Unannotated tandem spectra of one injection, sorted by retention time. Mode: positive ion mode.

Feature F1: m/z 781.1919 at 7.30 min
```text
781.191: 1.000
357.062: 0.140
355.063: 0.106
356.061: 0.100
105.040: 0.088
299.044: 0.080
607.381: 0.071
495.261: 0.065
360.018: 0.062
551.322: 0.061
359.019: 0.059
124.061: 0.058
223.047: 0.057
663.459: 0.053
361.023: 0.053
122.069: 0.050
224.048: 0.042
283.035: 0.040
608.399: 0.037
430.084: 0.037
429.090: 0.033
301.043: 0.033
358.059: 0.032
190.885: 0.032
300.047: 0.032
779.531: 0.032
225.047: 0.030
342.003: 0.029
609.388: 0.029
437.183: 0.028
284.999: 0.027
225.022: 0.027
373.090: 0.026
371.090: 0.025
686.447: 0.025
```

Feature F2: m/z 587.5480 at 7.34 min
```text
587.548: 1.000
558.018: 0.122
437.194: 0.069
438.185: 0.030
585.462: 0.030
```

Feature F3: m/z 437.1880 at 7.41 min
```text
437.188: 1.000
229.141: 0.164
184.865: 0.085
326.198: 0.055
```

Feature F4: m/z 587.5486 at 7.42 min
```text
587.547: 1.000
558.015: 0.103
437.187: 0.045
283.251: 0.030
585.325: 0.030
184.868: 0.028
```

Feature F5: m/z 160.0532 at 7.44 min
```text
130.040: 1.000
132.055: 0.333
160.054: 0.299
143.047: 0.228
131.046: 0.122
117.029: 0.097
115.026: 0.081
142.042: 0.075
158.035: 0.041
```

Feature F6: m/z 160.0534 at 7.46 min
```text
130.039: 1.000
143.049: 0.313
132.055: 0.283
160.054: 0.267
115.026: 0.165
117.029: 0.140
131.043: 0.136
133.059: 0.056
142.037: 0.052
118.039: 0.049
```

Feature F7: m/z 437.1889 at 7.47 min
```text
437.188: 1.000
435.206: 0.065
229.139: 0.060
435.272: 0.049
123.017: 0.048
184.866: 0.048
```

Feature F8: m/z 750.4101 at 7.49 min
```text
709.383: 1.000
711.382: 0.538
710.384: 0.460
712.383: 0.225
713.392: 0.047
```

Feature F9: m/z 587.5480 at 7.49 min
```text
587.548: 1.000
558.018: 0.060
437.187: 0.053
475.990: 0.024
438.202: 0.022
585.484: 0.020
311.282: 0.018
```

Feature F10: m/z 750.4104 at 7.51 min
```text
709.382: 1.000
711.382: 0.597
710.385: 0.509
712.387: 0.190
713.393: 0.031
```

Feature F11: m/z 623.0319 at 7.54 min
```text
623.031: 1.000
540.004: 0.988
477.986: 0.377
558.016: 0.322
393.964: 0.210
455.982: 0.199
475.990: 0.198
413.971: 0.140
331.945: 0.124
415.966: 0.119
541.007: 0.110
351.950: 0.094
457.977: 0.061
289.930: 0.058
373.958: 0.049
395.961: 0.046
478.981: 0.046
329.947: 0.045
353.946: 0.044
269.924: 0.043
311.936: 0.042
333.938: 0.040
```

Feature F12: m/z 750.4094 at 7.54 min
```text
709.382: 1.000
711.382: 0.549
710.385: 0.514
712.384: 0.182
713.387: 0.033
```

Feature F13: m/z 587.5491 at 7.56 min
```text
587.548: 1.000
558.012: 0.069
437.194: 0.043
586.041: 0.028
585.475: 0.025
82.913: 0.023
585.550: 0.023
585.444: 0.021
123.016: 0.021
195.080: 0.019
```

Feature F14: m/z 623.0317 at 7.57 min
```text
540.004: 1.000
623.031: 0.875
477.986: 0.405
558.015: 0.321
475.989: 0.233
393.964: 0.207
455.983: 0.202
413.972: 0.136
415.966: 0.131
331.944: 0.119
541.006: 0.076
351.951: 0.070
289.932: 0.065
457.979: 0.063
353.945: 0.046
287.934: 0.045
373.956: 0.044
290.914: 0.043
333.940: 0.043
269.925: 0.042
395.960: 0.037
```

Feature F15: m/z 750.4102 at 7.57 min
```text
709.383: 1.000
710.384: 0.462
711.382: 0.460
712.384: 0.198
713.385: 0.039
```

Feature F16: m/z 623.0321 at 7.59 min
```text
540.005: 1.000
623.033: 0.899
477.986: 0.410
558.016: 0.331
393.963: 0.258
475.989: 0.220
455.982: 0.209
413.972: 0.167
415.965: 0.151
331.945: 0.144
541.007: 0.105
351.950: 0.090
457.980: 0.078
289.931: 0.071
353.944: 0.051
373.955: 0.050
269.924: 0.049
333.939: 0.046
290.917: 0.045
125.964: 0.045
478.983: 0.043
287.936: 0.043
395.958: 0.041
329.949: 0.041
349.955: 0.040
```

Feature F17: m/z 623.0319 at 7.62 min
```text
540.004: 1.000
623.030: 0.838
477.985: 0.359
558.015: 0.311
475.990: 0.228
393.964: 0.206
455.982: 0.177
413.970: 0.153
415.967: 0.133
331.944: 0.129
289.932: 0.096
541.008: 0.084
351.951: 0.078
457.980: 0.068
291.927: 0.051
353.946: 0.047
329.948: 0.043
311.936: 0.038
290.916: 0.038
373.957: 0.038
395.960: 0.037
```

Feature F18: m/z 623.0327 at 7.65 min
```text
623.032: 1.000
540.004: 0.970
477.984: 0.396
558.013: 0.352
393.965: 0.254
475.991: 0.241
455.983: 0.237
415.967: 0.149
413.971: 0.146
331.944: 0.128
351.950: 0.090
541.010: 0.080
289.932: 0.079
457.977: 0.072
395.958: 0.063
353.950: 0.056
329.946: 0.051
269.925: 0.049
416.951: 0.047
290.916: 0.047
125.966: 0.046
373.956: 0.045
291.926: 0.044
391.969: 0.041
```

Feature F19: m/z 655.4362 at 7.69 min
```text
655.434: 1.000
460.290: 0.775
461.295: 0.341
445.267: 0.215
446.271: 0.080
311.283: 0.075
443.296: 0.059
269.233: 0.056
283.248: 0.050
462.300: 0.039
284.255: 0.036
653.297: 0.035
297.271: 0.033
255.122: 0.032
653.262: 0.028
398.353: 0.027
270.237: 0.026
```

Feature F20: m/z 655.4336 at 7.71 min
```text
460.290: 1.000
655.435: 0.990
461.295: 0.403
445.266: 0.292
283.253: 0.129
446.270: 0.118
311.286: 0.116
462.300: 0.085
297.268: 0.061
255.122: 0.048
463.298: 0.047
417.240: 0.036
269.233: 0.031
```

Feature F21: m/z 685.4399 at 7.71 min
```text
685.435: 1.000
311.285: 0.166
297.267: 0.102
683.433: 0.049
283.253: 0.044
682.626: 0.041
312.286: 0.038
682.280: 0.036
683.641: 0.028
588.511: 0.026
683.593: 0.026
```

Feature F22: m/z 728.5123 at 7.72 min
```text
648.554: 1.000
649.557: 0.577
685.436: 0.328
370.321: 0.153
686.440: 0.123
194.984: 0.106
650.558: 0.086
283.252: 0.062
651.552: 0.049
311.285: 0.042
```

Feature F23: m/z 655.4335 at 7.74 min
```text
655.433: 1.000
460.291: 0.759
461.295: 0.255
445.266: 0.184
446.273: 0.060
462.293: 0.058
283.250: 0.058
417.241: 0.033
443.288: 0.028
297.267: 0.026
```

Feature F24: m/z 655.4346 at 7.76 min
```text
655.435: 1.000
460.291: 0.985
461.295: 0.318
445.267: 0.312
446.273: 0.103
462.298: 0.062
311.283: 0.051
283.250: 0.040
417.238: 0.039
255.120: 0.035
478.300: 0.031
```

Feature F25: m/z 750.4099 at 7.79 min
```text
709.383: 1.000
710.386: 0.521
711.383: 0.510
712.383: 0.220
713.386: 0.039
```

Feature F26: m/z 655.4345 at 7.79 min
```text
655.435: 1.000
460.290: 0.883
461.293: 0.338
445.267: 0.203
446.272: 0.058
283.252: 0.048
462.293: 0.043
417.234: 0.042
443.286: 0.033
311.283: 0.031
```

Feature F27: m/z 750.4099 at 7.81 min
```text
709.383: 1.000
711.382: 0.554
710.386: 0.546
712.384: 0.193
713.388: 0.033
```

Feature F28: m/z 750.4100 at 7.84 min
```text
709.382: 1.000
711.383: 0.547
710.387: 0.483
712.385: 0.209
713.387: 0.030
```

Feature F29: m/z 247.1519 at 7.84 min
```text
124.060: 1.000
148.063: 0.189
165.091: 0.118
107.032: 0.057
125.064: 0.049
```

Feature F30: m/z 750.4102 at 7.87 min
```text
709.382: 1.000
711.382: 0.526
710.386: 0.472
712.384: 0.207
```

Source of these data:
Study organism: Skin microbe isolates
Instrument: impact HD
Preparation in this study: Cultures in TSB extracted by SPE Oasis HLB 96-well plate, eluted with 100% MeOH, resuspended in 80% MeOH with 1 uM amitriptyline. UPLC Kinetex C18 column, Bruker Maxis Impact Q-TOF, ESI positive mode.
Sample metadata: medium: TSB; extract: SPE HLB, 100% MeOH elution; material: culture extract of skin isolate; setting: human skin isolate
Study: Human Skin Microbiome Isolates
